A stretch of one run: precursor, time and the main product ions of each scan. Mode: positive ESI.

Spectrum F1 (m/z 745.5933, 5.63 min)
695.997:11.0
629.743:9.1
617.358:9.1
606.543:12.2
605.551:17.2
495.008:8.7
469.321:9.3
469.291:7.7
465.981:15.3
435.895:8.1
434.294:7.9
421.281:10.1
391.982:9.5
388.969:9.5
387.089:8.9
386.272:8.7
376.123:8.9
364.297:8.3
321.274:7.9
316.846:12.6
267.259:9.9
266.892:11.0
254.941:7.7
247.240:11.0
230.072:12.8
197.118:9.5
191.020:8.7
184.071:100.0
165.015:10.3
163.118:11.8
162.989:7.7
137.134:10.3
133.970:10.4
124.996:15.7
115.109:10.4
97.102:10.4

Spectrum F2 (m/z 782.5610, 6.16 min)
780.555:12.0
780.010:12.2
778.556:9.5
767.221:10.4
738.456:12.0
729.537:9.7
723.517:12.4
718.950:12.2
674.352:9.5
658.928:10.4
634.752:9.9
630.807:10.6
622.070:9.0
601.507:12.0
595.268:8.3
589.115:12.6
552.272:8.6
467.037:8.6
392.290:9.9
389.302:9.9
366.155:11.7
361.268:14.0
358.176:12.4
340.279:8.8
337.286:11.5
312.987:9.0
236.894:8.1
208.022:11.3
204.081:15.3
198.998:17.4
185.088:11.1
184.071:100.0
168.037:9.3
167.041:11.3
166.046:12.2
115.964:9.0

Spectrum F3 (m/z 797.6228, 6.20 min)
797.630:7.1
795.619:6.9
794.383:7.1
735.488:6.9
710.903:6.8
701.705:7.4
605.556:6.6
596.816:7.6
590.566:6.5
562.914:7.3
553.956:7.1
539.209:6.5
534.281:7.4
507.098:7.3
488.976:7.1
470.170:6.6
395.228:8.2
371.170:7.4
368.853:7.4
366.832:8.7
366.138:9.9
339.282:6.5
302.020:10.6
274.131:9.0
270.215:7.1
261.034:8.8
243.041:7.6
224.879:10.6
207.990:13.7
186.080:6.5
185.067:12.3
184.072:100.0
146.984:11.2
138.055:21.1
96.975:8.8
65.067:12.0

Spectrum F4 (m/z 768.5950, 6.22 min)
727.456:8.9
707.503:9.1
664.743:12.5
663.207:9.1
561.538:8.7
545.176:8.9
527.283:10.6
517.958:12.1
516.999:11.6
504.032:11.0
502.311:8.9
480.917:15.3
469.800:10.8
468.246:8.3
450.302:8.5
446.824:8.1
427.823:10.4
408.904:10.0
366.878:10.0
362.285:9.7
358.037:12.7
339.284:8.3
305.117:8.9
280.271:9.5
267.260:11.0
228.922:8.5
195.000:11.2
184.073:100.0
183.012:12.3
177.125:9.9
175.070:9.1
146.983:16.1
145.993:8.1
135.002:18.4
131.087:10.2
111.116:8.3

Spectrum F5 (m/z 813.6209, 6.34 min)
813.626:17.4
811.614:6.8
799.506:7.3
771.483:6.8
766.566:7.3
755.519:8.6
742.816:7.0
729.553:9.0
706.837:9.6
701.494:7.0
630.611:8.6
607.759:7.5
604.685:6.8
600.601:7.5
548.294:7.6
528.274:6.7
518.944:9.2
504.831:8.7
483.885:9.0
445.812:7.0
385.226:11.0
383.909:11.2
372.044:7.9
242.295:9.0
217.198:8.7
217.119:10.6
207.998:6.8
204.086:6.8
185.076:10.0
184.071:100.0
169.988:10.1
169.791:10.6
154.949:7.8
153.069:9.3
146.977:9.2
92.129:9.2

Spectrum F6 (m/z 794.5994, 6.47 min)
792.609:6.5
792.495:8.2
790.327:5.8
774.026:5.3
738.505:6.0
733.511:6.7
728.019:6.5
697.468:5.3
680.504:5.7
655.571:5.4
607.549:5.2
606.558:7.8
605.542:5.3
589.556:10.9
528.192:5.4
508.317:6.5
460.258:5.3
417.975:5.3
410.933:5.8
369.946:7.5
366.132:7.6
346.142:5.7
344.938:5.4
263.123:8.4
233.811:7.2
229.211:7.2
190.979:7.5
185.076:12.5
184.072:100.0
171.061:5.1
168.037:6.0
167.983:7.6
164.006:6.4
135.001:5.2
126.056:5.4
109.103:6.5

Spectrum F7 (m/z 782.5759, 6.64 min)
782.567:4.3
780.594:5.1
779.028:5.0
777.165:4.0
724.496:6.2
723.493:10.6
624.075:3.9
622.403:4.3
599.489:6.9
597.488:3.8
593.699:4.1
584.882:3.6
545.028:3.6
496.735:4.7
468.435:3.8
462.025:4.8
391.306:3.9
389.312:9.1
366.147:3.6
363.281:3.9
361.283:3.9
358.319:3.6
344.030:4.3
339.293:4.2
316.110:3.9
284.004:3.4
185.080:5.8
184.072:100.0
167.075:3.6
146.982:9.8
137.172:3.7
135.003:5.0
124.998:4.5
123.112:4.2
105.077:4.6
53.041:5.0

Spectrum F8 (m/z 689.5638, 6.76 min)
686.621:5.9
656.955:6.7
639.489:5.4
617.418:5.7
561.500:9.7
525.053:5.7
477.253:6.4
455.981:7.9
448.220:4.7
439.105:5.6
432.006:6.9
422.069:6.1
417.247:8.2
353.007:7.0
317.969:6.1
314.857:6.7
310.869:7.9
286.842:5.2
228.916:6.4
219.112:9.3
197.965:6.5
185.123:6.5
185.078:11.1
184.950:9.0
184.071:100.0
176.070:9.5
162.044:7.0
138.909:9.0
134.016:8.2
133.081:8.8
133.056:8.5
132.067:8.2
124.999:7.9
107.997:6.9
76.963:9.8
51.048:6.1

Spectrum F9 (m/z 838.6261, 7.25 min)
836.499:13.3
782.577:11.4
778.533:10.2
777.520:12.5
755.545:13.3
747.483:10.2
740.564:12.3
724.511:12.9
709.440:13.1
705.955:11.0
652.549:17.6
652.478:11.2
632.955:9.7
631.750:9.7
599.498:11.9
577.517:10.0
573.790:10.8
562.550:10.4
552.258:10.4
536.364:10.8
462.353:13.6
398.281:14.8
391.978:11.0
362.928:13.8
357.747:10.4
339.296:10.8
337.267:11.4
314.793:10.4
190.019:11.4
185.110:12.3
185.072:12.3
184.073:100.0
159.799:15.7
151.115:15.0
146.977:12.1
138.055:10.6

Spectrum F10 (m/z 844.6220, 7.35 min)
844.617:17.7
813.536:9.8
809.442:10.3
797.558:7.3
789.536:9.4
786.559:8.3
785.541:12.9
783.562:7.8
766.578:7.3
746.506:10.3
726.513:8.9
724.526:7.9
723.537:7.8
699.580:9.8
698.933:7.0
669.431:8.8
662.557:7.3
655.469:9.3
523.779:8.4
510.246:7.0
501.336:7.1
442.223:8.3
417.248:6.1
385.270:9.9
365.102:10.1
328.267:6.1
324.364:8.6
324.024:8.8
255.158:9.4
211.043:9.8
204.092:8.8
186.077:7.3
184.072:100.0
154.052:10.4
146.986:9.6
109.101:6.3

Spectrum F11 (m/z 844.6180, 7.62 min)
844.614:11.7
794.597:8.7
786.548:23.6
785.557:16.7
784.498:8.7
783.564:13.1
780.566:9.5
774.187:8.7
766.586:9.7
756.571:9.3
750.509:9.3
711.566:8.7
700.516:8.9
679.385:8.9
667.530:9.9
663.227:8.7
659.526:9.5
652.479:10.1
643.593:11.3
568.456:12.7
558.401:10.1
556.134:8.9
543.317:8.5
531.991:8.5
475.219:10.1
466.931:9.1
441.099:9.7
361.952:10.5
300.109:11.1
266.997:12.1
185.076:20.4
184.074:100.0
175.109:10.1
146.983:14.1
137.134:10.5
98.057:11.9

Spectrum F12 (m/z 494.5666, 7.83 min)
494.567:100.0
492.244:14.8
491.922:19.8
423.214:11.0
363.194:11.3
358.768:11.6
312.105:13.5
283.171:15.4
270.314:12.3
261.175:16.0
251.112:14.5
251.040:16.7
239.152:22.0
229.895:15.7
212.093:16.0
195.122:14.8
184.076:15.7
148.086:17.9
134.996:14.5
89.063:20.1

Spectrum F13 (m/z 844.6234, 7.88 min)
844.626:12.0
842.622:9.4
840.638:13.0
840.517:10.1
809.599:9.0
808.598:10.5
793.520:10.1
790.538:10.1
788.616:9.4
787.585:14.5
786.544:14.9
785.540:33.3
783.541:17.4
781.192:10.1
780.551:11.3
759.531:10.5
733.499:13.0
729.539:9.0
665.635:8.6
661.560:13.6
653.459:11.5
641.571:12.8
639.566:10.7
590.577:10.7
576.498:10.7
543.793:8.6
524.315:15.1
445.984:10.5
393.325:10.7
388.283:14.3
377.980:11.1
361.283:23.9
199.149:9.4
184.070:100.0
173.147:9.4
146.986:13.2

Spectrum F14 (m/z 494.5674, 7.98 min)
494.563:100.0
492.865:4.1
492.084:6.8
490.449:4.3
480.241:5.6
464.887:6.8
464.283:5.5
442.836:7.5
442.213:6.5
441.219:6.0
420.233:7.1
381.742:4.7
365.181:7.7
364.175:8.5
363.246:6.5
363.179:6.2
353.193:8.4
308.113:7.2
307.118:6.2
271.317:7.4
270.313:10.6
252.051:6.2
251.045:8.1
242.288:5.7
239.158:8.0
207.065:9.3
200.054:6.3
186.123:8.7
184.073:11.6
184.021:9.1
147.013:8.2
135.003:11.0
111.055:8.8
89.060:11.6

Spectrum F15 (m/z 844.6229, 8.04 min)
844.624:20.5
842.744:12.5
841.542:9.6
788.557:9.8
788.460:14.3
787.575:15.1
786.549:20.7
785.533:16.0
784.527:14.3
781.540:18.9
780.552:14.7
746.619:11.1
741.587:10.2
730.477:10.0
725.548:12.5
694.650:12.2
682.616:13.6
664.451:9.6
630.128:10.2
598.501:9.8
584.516:10.0
555.332:10.2
526.325:14.5
524.356:10.7
505.215:11.8
495.566:16.0
318.135:14.0
305.985:12.9
226.091:11.6
199.180:12.7
185.078:16.7
184.074:100.0
170.110:11.8
146.979:10.2
75.995:14.0
70.989:9.6

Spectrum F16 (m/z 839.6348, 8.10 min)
839.629:7.9
836.615:18.1
835.617:9.2
835.575:9.5
808.582:12.5
793.599:10.9
784.609:7.9
782.573:10.0
781.621:8.7
781.554:16.8
780.558:17.4
777.492:9.2
776.400:8.7
755.521:9.7
723.490:7.9
721.481:15.7
659.566:9.4
653.577:10.3
653.544:12.5
652.530:9.5
650.505:9.4
604.417:9.0
587.558:7.8
553.900:9.2
539.408:10.3
505.345:10.0
483.077:8.2
467.794:8.4
461.845:10.3
441.232:9.5
387.289:9.4
186.077:17.6
185.102:8.1
185.078:25.7
184.071:100.0
146.983:9.7

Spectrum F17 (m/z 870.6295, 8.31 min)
870.641:17.5
866.527:10.5
829.976:10.5
812.559:18.2
811.558:25.2
810.585:15.1
809.589:19.6
809.539:14.5
793.611:10.5
782.606:15.8
767.618:13.3
766.569:10.7
744.595:12.1
735.526:13.3
728.570:12.6
727.671:22.1
727.562:27.5
726.561:28.9
725.553:100.0
715.799:14.2
688.576:10.5
685.559:16.1
667.920:11.2
667.500:10.3
666.557:12.4
666.485:75.0
542.496:11.4
536.342:16.1
521.262:10.3
520.522:12.4
309.291:10.5
184.097:12.1
184.075:52.7
159.112:12.6
146.977:10.3
86.099:15.4

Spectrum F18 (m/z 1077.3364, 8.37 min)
1034.656:11.0
1015.499:7.7
987.486:5.8
846.645:13.0
819.581:12.4
809.578:7.0
806.589:7.2
804.676:7.2
793.538:6.3
792.592:9.2
783.513:8.1
781.522:7.7
745.062:8.1
732.591:9.9
728.564:7.9
727.558:31.5
726.996:6.3
726.755:7.0
726.639:9.2
726.560:74.1
725.671:7.0
725.559:100.0
723.029:8.6
721.603:6.7
705.592:7.0
704.574:8.6
703.582:14.6
697.841:6.7
666.488:8.3
616.476:8.5
594.566:5.9
578.587:6.3
576.568:10.6
410.313:8.6
347.998:8.1
184.076:14.4

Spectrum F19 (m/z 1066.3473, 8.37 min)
1064.715:5.9
1062.693:5.9
994.711:6.9
899.330:6.2
886.612:6.0
865.484:7.5
843.490:5.7
813.599:6.0
806.533:8.4
788.529:8.2
782.578:6.6
781.543:6.5
768.569:5.9
766.576:12.1
743.528:8.2
727.569:13.5
727.092:5.7
726.628:7.2
726.562:42.0
725.559:41.2
725.121:8.4
706.607:6.5
705.587:7.4
704.578:60.1
703.573:100.0
703.471:7.2
701.780:5.9
701.648:6.5
699.959:6.2
664.263:5.7
457.307:7.5
423.231:8.8
185.080:9.3
184.071:37.4
142.133:7.4
104.057:11.8

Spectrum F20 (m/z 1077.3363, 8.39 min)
1013.758:5.1
931.525:4.5
821.608:5.2
810.591:4.4
808.576:4.0
806.589:3.8
798.637:4.8
790.534:4.8
789.568:6.5
788.646:4.9
779.551:4.2
767.570:5.9
766.586:6.1
745.595:4.5
729.587:5.1
728.566:5.0
727.572:8.2
727.167:4.2
726.663:5.5
726.559:40.5
725.694:5.2
725.653:13.9
725.559:100.0
724.944:5.7
724.602:4.4
723.110:3.8
705.635:6.1
704.588:7.3
703.569:10.1
696.492:4.9
693.662:4.0
667.494:5.8
660.727:5.0
620.495:7.2
595.595:5.7
184.072:5.0

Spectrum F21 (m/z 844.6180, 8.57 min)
844.622:15.5
841.584:9.4
799.552:8.2
787.589:17.2
786.557:12.4
785.618:10.7
785.543:25.3
784.589:16.3
780.643:8.0
780.531:9.5
758.558:9.9
747.614:9.4
727.544:8.3
726.559:12.1
725.545:23.3
667.488:18.7
666.526:8.0
666.481:9.7
662.580:9.0
659.612:7.8
659.541:8.5
635.689:12.1
550.298:14.8
543.965:10.9
542.488:17.3
457.319:8.8
360.297:9.4
185.069:10.4
184.135:9.2
184.111:21.8
184.072:100.0
183.836:8.3
177.164:10.7
146.982:24.5
106.109:10.2
61.025:11.2

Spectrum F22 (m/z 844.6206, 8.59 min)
844.625:19.9
842.630:8.9
840.619:8.6
799.518:7.2
787.563:18.8
786.605:9.7
786.554:14.6
785.550:47.3
784.627:8.3
784.542:6.8
783.538:13.5
742.546:8.6
726.568:11.8
725.562:39.2
666.536:10.0
666.468:17.0
662.828:7.2
662.555:10.2
661.566:7.5
590.289:7.0
550.298:10.8
542.490:8.3
520.513:9.9
283.257:8.3
268.004:6.7
259.081:10.5
235.233:8.9
231.189:7.6
203.184:7.0
185.084:10.2
184.109:12.6
184.072:100.0
179.144:9.1
146.981:8.6
115.041:11.0
100.999:7.5

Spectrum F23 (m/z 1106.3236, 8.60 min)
973.678:7.8
873.825:9.6
846.604:8.4
834.601:11.7
808.571:12.7
796.576:9.6
787.583:8.4
784.580:18.9
784.503:8.0
781.810:12.5
780.571:13.1
779.522:9.4
768.637:8.0
766.564:14.0
728.583:9.0
727.563:14.4
726.639:10.9
726.560:61.0
726.089:9.4
725.688:10.5
725.640:9.6
725.558:100.0
724.569:10.9
724.462:8.6
724.151:7.2
719.580:7.2
707.060:12.3
704.577:21.6
704.219:8.8
703.578:35.3
668.490:7.8
667.478:9.4
627.621:8.6
600.592:9.0
429.869:15.2
184.071:26.3

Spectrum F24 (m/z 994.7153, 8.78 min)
994.714:100.0
980.767:7.8
939.764:9.2
861.617:7.1
860.588:8.8
846.645:9.3
831.392:9.7
814.234:7.1
809.587:7.8
808.586:7.1
807.675:13.0
803.391:9.7
798.272:7.6
780.650:9.8
780.563:12.4
767.595:9.2
767.553:7.6
765.055:9.5
758.706:9.7
758.602:8.1
727.561:7.3
726.574:14.2
725.554:19.0
666.462:8.6
656.676:7.1
656.624:7.9
620.119:7.3
450.210:7.8
365.106:9.2
349.197:8.3
335.369:7.4
318.303:7.1
305.986:7.9
290.297:9.3
264.262:11.7
184.067:10.9

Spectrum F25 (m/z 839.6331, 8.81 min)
839.631:10.2
837.602:6.3
836.608:6.9
835.609:7.8
807.583:5.8
783.618:5.6
780.544:5.3
777.498:5.5
775.653:5.4
771.639:5.6
770.497:5.5
725.551:23.0
686.127:5.2
668.517:5.3
650.516:5.5
632.271:5.3
577.516:6.6
575.502:5.3
544.824:6.5
542.478:5.2
524.321:5.7
443.834:6.5
314.082:5.9
215.147:5.4
186.077:8.6
185.077:5.9
184.105:7.7
184.073:100.0
172.961:6.1
152.944:7.6
146.979:5.4
135.119:6.1
125.003:6.8
113.073:9.0
95.087:6.2
83.083:7.3

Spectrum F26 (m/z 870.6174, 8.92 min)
848.438:10.6
814.710:14.5
814.647:17.2
813.628:13.4
812.895:17.0
812.594:12.6
811.555:20.9
808.503:10.4
805.550:14.3
772.627:11.0
760.497:11.5
744.470:11.0
726.636:12.6
726.561:31.3
725.555:35.7
722.435:13.2
703.613:12.1
685.555:11.2
670.836:10.8
669.493:11.2
668.469:10.8
667.486:21.8
667.432:10.4
666.481:21.6
665.595:11.9
543.506:11.2
542.495:15.2
521.270:12.3
337.096:18.7
305.978:15.4
294.178:10.6
290.981:11.5
284.014:14.5
186.085:12.3
184.073:100.0
123.114:11.2

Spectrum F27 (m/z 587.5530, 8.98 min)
587.546:100.0
585.310:16.4
454.489:11.3
442.173:14.5
383.224:12.9
379.249:15.8
353.216:14.2
353.164:9.4
283.301:12.6
247.203:6.7
206.091:8.6
202.893:8.0
171.105:12.9

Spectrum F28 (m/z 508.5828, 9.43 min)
508.583:100.0
505.252:3.8
501.470:4.6
492.562:4.9
468.225:7.0
467.567:6.5
462.354:4.2
461.363:5.4
445.775:6.2
431.520:4.8
421.351:4.5
403.360:3.3
371.171:3.2
321.125:6.7
308.145:8.7
302.159:7.3
285.322:5.9
284.329:5.3
283.274:5.9
282.268:7.0
281.304:6.2
271.308:4.1
271.276:4.2
266.909:4.2
256.293:5.8
256.264:5.5
254.279:5.6
254.248:6.6
184.894:5.6
125.063:11.0

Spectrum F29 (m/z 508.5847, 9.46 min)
508.585:100.0
493.547:5.2
492.553:5.1
486.423:11.0
478.658:6.5
466.498:7.1
440.503:4.3
427.203:5.4
416.214:6.5
405.208:6.1
381.327:6.3
351.154:5.1
346.876:5.4
337.104:7.9
330.191:4.4
320.157:5.9
293.211:6.6
286.308:7.3
286.166:4.4
284.330:4.9
282.336:5.7
261.102:4.3
256.298:7.0
256.261:6.1
254.295:4.3
254.247:6.2
249.104:7.3
242.285:5.0
226.032:5.4
218.049:6.3
210.051:8.2
195.926:7.1
153.092:7.2
134.095:6.5
103.009:4.9
97.101:5.5

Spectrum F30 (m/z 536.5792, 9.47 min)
536.579:100.0
533.281:2.2
521.884:2.0
496.253:2.5
492.557:1.7
489.853:1.8
486.786:2.0
468.160:1.8
453.485:1.9
439.197:2.1
421.066:2.2
410.430:1.7
357.853:2.4
329.208:2.0
327.375:2.6
326.347:1.7
323.656:1.8
299.308:2.3
294.062:2.1
285.301:3.9
284.293:10.6
283.283:2.8
282.277:5.3
281.297:3.2
277.215:1.6
270.320:1.7
264.268:2.4
261.220:2.2
256.251:2.1
216.923:2.4
198.870:2.1
176.089:2.3
132.990:1.9
115.082:1.9
109.047:3.1
102.094:2.4

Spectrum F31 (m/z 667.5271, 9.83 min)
667.530:100.0
665.465:8.8
665.399:9.0
664.625:11.3
536.576:16.6
533.417:7.8
523.319:8.4
505.300:8.8
427.325:8.2
383.254:8.8
368.784:10.1
359.196:13.0
343.315:8.0
335.284:9.2
330.207:8.4
327.230:10.1
312.297:10.3
311.321:9.7
311.290:26.0
310.288:12.0
309.278:39.3
284.299:10.9
282.304:8.2
279.270:9.5
263.232:9.0
241.247:7.6
221.991:11.8
217.119:9.0
216.127:12.6
209.023:10.1
190.092:7.8
184.078:10.3
157.174:9.9
148.941:9.5
121.104:11.8
58.015:9.2

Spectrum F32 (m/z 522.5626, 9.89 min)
522.562:100.0
520.637:4.3
520.602:5.9
520.567:5.9
494.057:4.1
490.767:3.7
484.826:4.1
419.239:3.5
395.770:5.0
392.998:4.9
387.203:4.7
386.261:4.6
381.335:5.2
363.050:3.8
329.193:5.1
320.170:4.5
311.157:3.5
296.326:4.2
291.778:4.1
285.292:5.1
283.940:3.5
283.284:6.1
282.314:4.1
273.092:3.7
271.282:5.3
270.307:4.1
270.279:10.4
255.281:4.1
254.281:3.5
254.060:5.3
226.946:4.8
163.001:6.1
124.084:5.4
110.068:4.6
101.057:4.3
87.976:5.7

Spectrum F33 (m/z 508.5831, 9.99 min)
508.583:100.0
506.567:3.2
506.406:4.1
506.357:2.2
506.299:2.7
503.899:2.9
492.548:3.0
480.500:2.8
468.303:2.9
450.232:3.1
434.453:2.9
416.651:2.6
381.343:2.6
374.942:3.6
373.146:3.1
371.171:3.2
299.298:4.2
295.311:3.6
290.202:3.6
283.178:3.0
273.142:2.7
271.315:5.1
270.319:6.8
262.875:2.5
262.095:5.0
259.284:4.4
258.286:3.5
256.304:4.4
256.268:3.3
255.244:3.0
254.251:3.9
242.283:3.9
158.070:2.6
143.154:4.8
133.085:6.9
128.855:4.2

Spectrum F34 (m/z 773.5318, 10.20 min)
773.524:7.2
769.499:8.0
733.566:8.6
729.652:9.1
729.485:28.3
704.612:7.4
688.504:8.6
634.538:7.9
632.514:9.7
631.547:8.0
631.511:15.0
542.479:6.6
511.352:7.0
463.220:7.8
459.056:7.1
416.304:8.8
371.294:9.0
361.275:21.9
314.205:8.6
313.202:6.8
307.305:6.7
265.246:7.5
241.099:7.9
216.917:8.6
203.185:7.8
185.075:6.8
184.073:100.0
164.031:11.3
164.008:19.1
148.975:9.1
147.115:6.3
142.055:9.1
120.967:8.8
105.069:7.2
91.051:7.4
86.096:9.5

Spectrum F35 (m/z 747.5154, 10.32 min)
747.514:25.0
744.591:13.0
704.478:19.8
703.474:36.1
684.296:13.0
619.540:20.5
606.510:20.0
605.537:19.0
585.547:12.8
584.507:13.3
551.345:13.3
390.863:13.7
386.254:14.0
362.275:15.9
361.272:56.9
316.992:16.6
290.873:13.3
246.157:14.5
236.235:12.8
227.199:15.4
221.225:17.1
221.157:13.3
185.079:16.9
184.072:100.0
177.167:14.7
177.130:13.0
164.009:41.9
147.118:12.5
133.100:13.7
131.112:13.0
123.119:16.6
120.968:13.7
119.087:14.0
93.066:17.1
86.094:14.9
81.072:13.7

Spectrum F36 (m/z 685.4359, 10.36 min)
685.434:100.0
682.751:12.0
669.369:12.8
665.440:10.7
649.532:9.8
630.213:11.1
626.595:11.1
618.508:20.0
617.505:22.8
608.386:11.7
553.329:12.4
552.331:16.3
448.225:10.2
425.913:10.4
402.961:11.5
399.985:9.6
369.097:13.9
361.903:10.4
343.221:9.8
295.208:11.7
285.017:15.4
243.010:12.4
230.948:11.5
230.139:10.0
226.945:11.7
213.926:9.6
206.911:16.7
190.902:12.6
190.013:10.4
162.049:13.9
158.953:12.8
149.106:23.7
148.086:11.1
132.985:11.1
124.091:15.2
97.100:12.0

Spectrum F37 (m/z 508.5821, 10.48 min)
508.582:100.0
492.552:7.5
437.220:4.1
427.231:4.0
402.206:4.8
381.327:4.2
365.140:4.1
341.843:3.6
336.804:4.9
335.291:4.9
317.883:3.6
311.929:6.1
295.085:5.1
291.055:4.1
282.274:3.4
273.259:3.8
270.321:6.3
258.282:5.3
257.254:3.9
257.005:4.2
256.257:3.4
254.278:6.0
254.250:4.7
244.270:5.3
243.937:4.1
240.264:5.1
226.211:4.0
195.011:3.5
185.890:5.3
184.885:3.7
181.935:3.5
176.078:5.6
133.079:4.6
131.062:4.9
121.122:7.1
90.975:6.3

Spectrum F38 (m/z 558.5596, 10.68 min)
558.560:100.0
555.398:35.7
510.547:33.3
491.022:25.1
489.315:35.7
489.135:22.2
464.836:22.8
439.238:32.7
431.990:28.7
429.960:28.7
418.975:21.6
390.948:28.7
377.019:26.3
375.834:26.3
357.015:33.3
354.897:30.4
321.916:52.6
307.974:34.5
298.084:33.9
254.818:21.6
234.030:28.7
233.058:46.2
230.987:25.1
226.947:30.4
221.145:33.3
218.921:61.4
218.815:38.0
217.928:32.2
216.926:32.2
215.006:29.8
202.030:24.0
196.870:31.6
194.030:25.7
158.961:38.0
153.054:24.6
141.156:36.3

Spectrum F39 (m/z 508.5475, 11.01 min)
508.549:100.0
506.256:7.6
505.339:7.6
500.147:7.5
493.398:7.5
492.551:9.4
473.715:10.4
472.051:9.2
464.518:10.1
461.285:8.8
452.489:10.2
417.259:8.3
416.013:8.5
408.309:9.0
382.064:8.3
377.187:8.5
346.134:8.5
331.947:11.4
302.171:9.9
299.300:9.0
287.175:8.1
284.294:14.7
283.274:8.0
282.321:9.2
256.263:17.3
230.198:9.4
216.924:12.8
198.087:8.3
195.967:9.9
184.888:7.5
160.168:13.7
156.099:8.8
151.873:9.0
117.110:11.6
100.114:8.8
90.975:11.1

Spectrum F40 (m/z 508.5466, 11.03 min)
508.546:100.0
506.481:3.2
490.974:4.2
464.528:5.1
433.123:3.2
403.308:2.9
399.079:3.0
398.448:3.4
396.423:3.3
381.339:3.1
368.399:3.6
362.183:2.9
354.379:3.3
352.342:3.5
339.707:3.7
327.231:3.5
310.124:4.3
286.307:4.5
284.295:6.4
282.325:3.7
282.277:4.9
269.246:4.2
267.081:3.0
259.286:3.0
258.276:4.3
257.302:3.2
257.261:6.2
256.261:8.0
255.278:3.2
254.291:2.9
244.270:2.9
184.883:4.0
162.044:2.9
145.068:4.0
96.920:3.0
80.946:3.4

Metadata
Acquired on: maXis
Run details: run type: blank; method: C18 reversed-phase, positive ESI, maXis qTOF
Dataset: Cross Sectional CF Sputum Samples
Keywords: cystic fibrosis, sputum
MassIVE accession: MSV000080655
